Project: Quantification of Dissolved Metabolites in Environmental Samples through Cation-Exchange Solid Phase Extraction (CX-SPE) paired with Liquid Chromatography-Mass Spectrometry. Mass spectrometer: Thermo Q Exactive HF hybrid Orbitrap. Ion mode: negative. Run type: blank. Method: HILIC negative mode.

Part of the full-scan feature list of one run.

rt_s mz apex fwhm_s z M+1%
728 268.902 3.7e4 9 - -
729 74.961 4.9e4 46 - -
729 98.966 4.0e4 43 - -
730 76.987 8.8e4 13 - -
730 216.922 5.4e4 55 - -
730 148.062 3.9e4 6 - -
730 137.054 3.7e4 15 - -
731 176.057 4.3e4 21 - -
731 88.039 4.0e4 40 - -
732 114.935 9.0e4 5 - -
732 181.014 8.2e4 17 - -
732 199.018 5.8e4 14 - -
732 406.869 4.9e4 57 - -
734 166.957 1.5e5 88 - -
735 114.935 9.5e4 5 - -
735 246.898 4.6e4 51 - -
737 125.899 7.4e4 12 - -
737 84.044 3.8e4 5 - -
738 116.959 7.0e4 127 - -
739 113.023 3.5e4 21 - -
740 78.973 4.3e4 9 - -
741 122.035 3.1e5 13 - -
741 61.115 1.5e5 9 - -
741 159.030 5.5e4 14 - -
741 122.024 4.4e4 41 - -
741 115.014 4.3e4 10 - -
741 227.101 4.3e4 6 - -
741 94.997 4.3e4 31 - -
741 180.077 3.6e4 57 - -
741 149.054 3.6e4 14 - -
744 141.000 1.3e5 36 - -
745 92.927 4.8e4 68 - -
747 239.113 3.6e4 132 - -
747 428.851 3.6e4 24 - -
748 118.951 4.4e4 76 - -
749 159.011 3.7e4 5 - -
750 61.017 8.8e4 17 - -
751 227.104 5.3e4 25 - -
753 61.115 1.4e5 43 - -
753 114.935 8.6e4 8 - -
753 242.105 4.1e4 67 - -
754 212.876 5.3e4 51 - -
754 129.018 5.0e4 33 - -
754 158.016 4.0e4 37 - -
755 61.002 9.5e4 11 - -
756 116.928 2.2e5 22 - -
757 147.029 3.1e5 56 - -
757 61.004 5.1e4 7 - -
758 416.146 2.2e5 10 - -
758 397.113 6.8e4 13 - -
758 94.996 3.6e4 65 - -
759 375.132 2.7e5 10 - -
759 391.123 1.3e5 9 - -
759 177.040 8.3e4 23 - -
759 481.096 8.3e4 10 - -
759 503.078 4.7e4 9 - -
761 123.901 1.7e5 367 - -
761 120.037 1.1e5 9 - -
761 114.935 9.7e4 8 - -
761 192.998 6.8e4 14 - -
761 399.155 4.6e4 12 - -
761 172.051 4.5e4 20 - -
762 90.009 3.0e5 11 - -
762 175.062 2.7e5 17 - -
762 108.019 2.3e5 17 - -
762 202.073 1.4e5 13 - -
762 116.024 1.3e5 18 - -
762 183.067 1.0e5 25 - -
762 201.078 9.9e4 15 - -
762 158.046 9.2e4 13 - -
762 164.046 8.4e4 29 - -
762 102.027 8.4e4 12 - -
762 188.057 8.3e4 14 - -
762 355.154 8.1e4 9 - -
762 158.035 6.6e4 5 - -
762 76.003 6.4e4 17 - -
762 151.062 6.3e4 14 - -
762 255.100 5.9e4 20 - -
762 211.074 5.5e4 55 - -
762 203.057 4.7e4 33 - -
762 116.034 4.0e4 37 - -
762 227.094 4.0e4 49 - -
762 374.128 3.7e4 12 - -
762 178.073 3.6e4 7 - -
762 98.966 3.6e4 33 - -
763 159.067 3.1e5 25 1 13
763 65.997 2.4e5 17 - -
763 138.066 2.2e5 20 - -
763 144.056 2.1e5 12 - -
763 173.083 1.9e5 12 - -
763 160.051 1.5e5 9 - -
763 184.062 1.5e5 8 - -
763 114.019 1.4e5 129 - -
763 61.017 1.3e5 12 - -
763 133.040 1.2e5 11 - -
763 210.078 1.2e5 24 - -
763 146.035 1.1e5 19 - -
763 69.008 1.1e5 12 - -
763 200.094 1.0e5 10 - -
763 94.004 9.4e4 9 - -
763 146.054 9.4e4 8 - -
763 120.019 9.1e4 9 - -
763 135.067 9.0e4 8 - -
763 160.062 8.3e4 8 - -
763 205.073 7.9e4 11 - -
763 76.987 7.4e4 11 - -
763 135.030 7.2e4 18 - -
763 188.094 6.8e4 8 - -
763 104.024 6.4e4 11 - -
763 135.019 6.4e4 10 - -
763 143.035 6.2e4 12 - -
763 182.047 5.8e4 7 - -
763 126.030 5.8e4 4 - -
763 148.062 5.6e4 33 - -
763 187.081 5.5e4 8 - -
763 229.084 5.1e4 10 - -
763 137.046 4.9e4 39 - -
763 176.046 4.8e4 14 - -
763 170.046 4.7e4 11 - -
763 155.045 4.7e4 6 - -
763 117.045 4.7e4 23 - -
763 224.094 4.6e4 49 - -
763 154.061 4.6e4 22 - -
763 246.100 4.5e4 9 - -
763 137.054 4.5e4 16 - -
763 115.014 4.2e4 15 - -
763 115.050 4.2e4 107 - -
763 152.082 4.1e4 10 - -
763 153.030 3.9e4 29 - -
763 218.105 3.9e4 8 - -
763 110.071 3.8e4 20 - -
763 232.990 3.6e4 11 - -
763 123.067 3.6e4 19 - -
763 388.123 3.5e4 6 - -
764 157.011 6.5e4 18 - -
764 125.071 3.8e4 10 - -
765 94.040 6.0e4 9 - -
765 123.030 3.8e4 8 - -
768 175.024 8.9e4 22 - -
769 141.000 1.5e5 22 - -
769 209.934 4.0e4 39 - -
771 212.131 7.0e4 17 - -
772 61.017 8.2e4 10 - -
772 246.057 4.9e4 76 - -
773 114.935 8.4e4 18 - -
773 227.101 4.6e4 9 - -
773 339.200 4.3e4 58 - -
774 377.983 7.3e4 53 - -
774 182.009 5.9e4 16 - -
774 126.030 5.1e4 38 - -
774 145.013 5.1e4 38 - -
776 417.976 4.8e4 24 - -
777 122.035 3.2e5 7 - -
777 79.029 7.1e4 8 - -
777 109.941 5.4e4 47 - -
777 227.097 4.4e4 9 - -
777 84.044 4.3e4 36 - -
777 141.066 4.1e4 35 - -
778 166.957 1.7e5 137 - -
778 161.083 1.1e5 6 - -
778 255.100 5.0e4 7 - -
778 172.070 4.6e4 25 - -
778 219.088 4.5e4 19 - -
778 218.068 4.2e4 33 - -
778 123.067 4.2e4 35 - -
778 121.059 4.1e4 6 - -
778 187.081 3.8e4 11 - -
778 320.896 3.8e4 6 - -
779 294.904 2.8e5 104 - -
779 61.027 8.2e4 64 - -
779 119.946 7.6e4 116 - -
779 428.851 5.5e4 40 - -
781 138.940 4.2e4 62 - -
781 96.987 3.6e4 27 - -
782 122.035 2.9e5 8 - -
782 160.949 3.7e4 68 - -
782 197.083 3.7e4 10 - -
782 171.102 3.6e4 21 - -
783 155.036 6.3e4 6 - -
783 101.980 5.2e4 133 - -
783 240.089 4.2e4 11 - -
783 406.869 3.9e4 8 - -
783 246.100 3.9e4 10 - -
783 223.074 3.7e4 20 - -
784 121.029 2.2e5 11 - -
784 146.965 2.1e5 94 - -
785 118.951 5.1e4 86 - -
785 132.019 4.6e4 61 - -
785 172.051 3.8e4 46 - -
785 381.204 3.6e4 61 - -
787 348.870 4.6e4 8 - -
787 92.927 4.5e4 84 - -
788 212.016 5.8e4 9 - -
788 286.891 4.9e4 42 - -
789 61.003 5.1e4 11 - -
789 222.915 4.7e4 108 - -
789 110.071 4.4e4 31 - -
790 76.003 7.1e4 17 - -
791 122.035 3.2e5 8 - -
791 172.062 1.4e5 26 - -
